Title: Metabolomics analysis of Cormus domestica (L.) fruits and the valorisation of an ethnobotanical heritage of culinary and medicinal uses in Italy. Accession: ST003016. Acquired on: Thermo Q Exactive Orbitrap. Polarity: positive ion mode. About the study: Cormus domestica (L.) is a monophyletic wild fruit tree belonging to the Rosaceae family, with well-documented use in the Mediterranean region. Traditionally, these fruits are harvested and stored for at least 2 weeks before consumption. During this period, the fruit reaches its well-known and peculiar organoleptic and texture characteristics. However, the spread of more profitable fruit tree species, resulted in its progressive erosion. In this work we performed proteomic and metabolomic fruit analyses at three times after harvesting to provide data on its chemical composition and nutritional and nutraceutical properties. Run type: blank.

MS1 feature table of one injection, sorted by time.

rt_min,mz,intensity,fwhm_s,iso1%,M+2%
8.40,74.0599,9.5e5,218,-,-
8.40,272.2583,6.7e5,3,-,-
8.40,265.1563,5.7e5,3,-,-
8.40,151.1480,4.3e5,3,-,-
8.40,258.2427,3.4e5,3,-,-
8.40,119.0854,3.0e5,17,-,-
8.41,201.1483,1.3e6,4,14,-
8.41,109.1011,1.3e6,5,-,-
8.41,137.0960,6.5e5,4,-,-
8.41,137.1323,5.7e5,9,-,-
8.41,256.2270,2.9e5,3,-,-
8.41,317.1357,6.0e5,3,-,-
8.41,186.1487,3.5e5,4,-,-
8.41,110.0086,3.2e5,257,-,-
8.41,174.9879,2.9e5,126,-,-
8.44,170.0962,8.0e5,6,-,-
8.44,245.1746,4.3e5,4,-,-
8.46,227.1639,2.4e6,3,14,-
8.46,209.1536,1.2e6,3,-,-
8.46,153.1272,8.7e5,3,-,-
8.46,257.1510,3.3e5,6,-,-
8.46,135.1166,3.3e5,10,-,-
8.46,149.1324,3.2e5,8,-,-
8.46,265.1199,2.7e5,3,-,-
8.46,244.1906,3.1e5,3,-,-
8.46,310.1987,3.0e5,3,-,-
8.46,311.1166,2.7e5,2,-,-
8.47,343.2089,1.2e6,3,19,-
8.47,183.0862,2.1e6,392,-,-
8.47,276.0485,3.3e5,3,-,-
8.47,500.3790,2.9e5,4,-,-
8.48,243.1954,3.1e5,5,-,-
8.48,505.3343,7.3e5,6,-,-
8.48,257.1145,3.5e5,3,-,-
8.48,255.1350,3.0e5,3,-,-
8.48,266.2089,2.6e5,4,-,-
8.49,291.1932,7.2e5,10,-,-
8.49,223.1673,3.8e5,5,-,-
8.49,165.0547,2.6e5,2,-,-
8.50,339.1542,2.5e5,2,-,-
8.50,279.0995,3.8e5,3,-,-
8.51,277.1793,1.0e6,4,19,-
8.51,231.1589,7.3e5,3,-,-
8.51,273.1823,2.8e5,3,-,-
8.52,275.1227,3.9e5,3,-,-
8.52,219.1352,3.7e5,3,-,-
8.52,197.1535,4.6e5,7,-,-
8.53,269.1722,6.9e5,5,-,-
8.53,226.1799,3.0e5,3,-,-
8.53,248.1620,2.7e5,3,-,-
8.53,127.0738,2.5e5,7,-,-
8.54,231.1352,3.9e5,4,-,-
8.55,306.2637,1.4e6,3,19,-
8.55,259.1667,5.6e5,11,-,-
8.55,145.1222,2.8e5,3,-,-
8.56,227.1613,1.2e6,3,-,-
8.56,383.1996,9.3e5,3,-,-
8.56,311.2191,7.7e5,3,-,-
8.56,205.1194,2.5e5,2,-,-
8.57,167.0703,1.2e6,3,-,-
8.57,241.1797,2.7e5,6,-,-
8.57,263.1616,1.1e6,4,16,-
8.58,333.1670,4.5e5,3,-,-
8.58,152.0083,2.5e5,7,-,-
8.60,259.1303,6.4e5,4,-,-
8.60,303.1929,2.5e5,3,-,-
8.60,319.1750,1.1e6,3,-,-
8.60,336.2015,3.6e5,3,-,-
8.60,186.1851,3.6e5,4,-,-
8.60,357.1308,2.8e5,2,-,-
8.61,258.2790,9.3e5,3,-,-
8.61,116.9835,7.6e5,3,-,-
8.61,115.0388,3.5e5,26,-,-
8.61,116.9814,3.4e5,88,-,-
8.61,169.0862,2.7e5,25,-,-
8.61,271.1302,2.6e5,4,-,-
8.62,275.1616,1.9e6,4,16,-
8.62,308.1853,1.1e6,3,20,-
8.62,253.1797,1.0e6,4,-,-
8.62,330.1673,1.0e6,3,-,-
8.63,116.9895,2.6e5,7,-,-
8.63,337.1044,8.7e5,3,21,-
8.63,149.0596,3.0e5,6,-,-
8.63,127.0751,2.7e5,7,-,-
8.64,248.1854,3.3e5,3,-,-
8.64,269.1148,2.6e5,3,-,-
8.64,231.1589,2.3e6,3,12,-
8.64,172.9877,7.1e5,170,-,-
8.64,221.1506,4.4e5,5,-,-
8.65,247.1667,8.5e5,3,-,-
8.65,299.1828,5.9e5,4,-,-
8.65,307.1504,3.9e5,5,-,-
8.66,255.1354,7.9e5,4,-,-
8.66,455.3340,3.3e5,2,-,-
8.67,311.1827,5.7e5,4,-,-
8.67,241.1069,4.0e5,2,-,-
8.67,319.1514,6.5e5,3,-,-
8.67,274.2738,3.6e5,3,-,-
8.67,333.1584,2.6e5,3,-,-
8.68,267.1565,1.2e6,3,-,-
